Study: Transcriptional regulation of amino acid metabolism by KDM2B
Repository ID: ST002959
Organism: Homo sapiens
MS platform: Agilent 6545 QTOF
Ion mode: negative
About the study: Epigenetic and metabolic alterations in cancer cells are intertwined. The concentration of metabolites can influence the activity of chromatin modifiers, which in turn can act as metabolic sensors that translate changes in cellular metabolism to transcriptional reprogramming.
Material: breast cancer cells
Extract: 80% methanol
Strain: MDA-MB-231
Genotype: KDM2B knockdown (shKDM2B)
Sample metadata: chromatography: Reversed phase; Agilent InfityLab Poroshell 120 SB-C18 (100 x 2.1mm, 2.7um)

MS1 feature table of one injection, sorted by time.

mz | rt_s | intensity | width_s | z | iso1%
308.1349 | 326 | 4.5e4 | 4 | - | -
231.8790 | 326 | 3.6e4 | 64 | - | -
330.1674 | 327 | 8.3e4 | 5 | 1 | 18
411.1895 | 328 | 5.9e4 | 4 | 1 | 20
320.1178 | 329 | 4.9e4 | 9 | 1 | 20
235.0220 | 330 | 7.0e4 | 32 | - | -
391.1663 | 331 | 3.8e4 | 5 | 1 | 17
157.0497 | 331 | 1.8e5 | 7 | - | -
164.9264 | 331 | 1.1e5 | 3 | - | -
144.0654 | 332 | 1.6e5 | 6 | - | -
388.1730 | 334 | 4.1e4 | 4 | 1 | 22
98.0597 | 335 | 2.6e5 | 4 | - | -
300.9038 | 335 | 1.6e5 | 4 | 1 | 8
265.1327 | 335 | 8.6e4 | 4 | 1 | 14
336.8807 | 335 | 4.5e4 | 5 | 1 | 8
250.0754 | 335 | 3.8e4 | 4 | - | -
158.0810 | 335 | 2.2e5 | 5 | - | -
178.0335 | 335 | 9.8e4 | 5 | - | -
244.0258 | 335 | 4.6e4 | 5 | - | -
267.0813 | 336 | 1.1e5 | 4 | 1 | 14
171.0653 | 336 | 5.9e4 | 76 | - | -
98.9476 | 338 | 5.9e4 | 260 | - | -
259.1302 | 339 | 3.2e5 | 4 | - | -
146.9373 | 339 | 8.8e4 | 25 | - | -
98.0233 | 339 | 7.0e4 | 438 | - | -
233.0301 | 339 | 4.3e4 | 74 | - | -
296.0822 | 339 | 1.0e5 | 4 | 1 | 12
358.0828 | 340 | 3.9e4 | 5 | - | -
293.1506 | 341 | 3.9e4 | 4 | 1 | 22
125.0595 | 341 | 4.0e4 | 13 | - | -
279.0983 | 341 | 3.6e4 | 3 | - | -
137.0232 | 342 | 1.1e5 | 6 | - | -
427.1236 | 342 | 5.6e4 | 5 | 2 | 50
500.2058 | 344 | 5.1e4 | 4 | 2 | 55
166.9232 | 344 | 4.2e4 | 164 | - | -
615.2092 | 345 | 4.7e4 | 4 | 1 | 34
180.8987 | 345 | 4.1e4 | 93 | - | -
516.1766 | 347 | 8.1e4 | 3 | 1 | 24
491.6453 | 347 | 4.6e4 | 6 | 2 | 57
525.1660 | 347 | 3.9e4 | 5 | 1 | 30
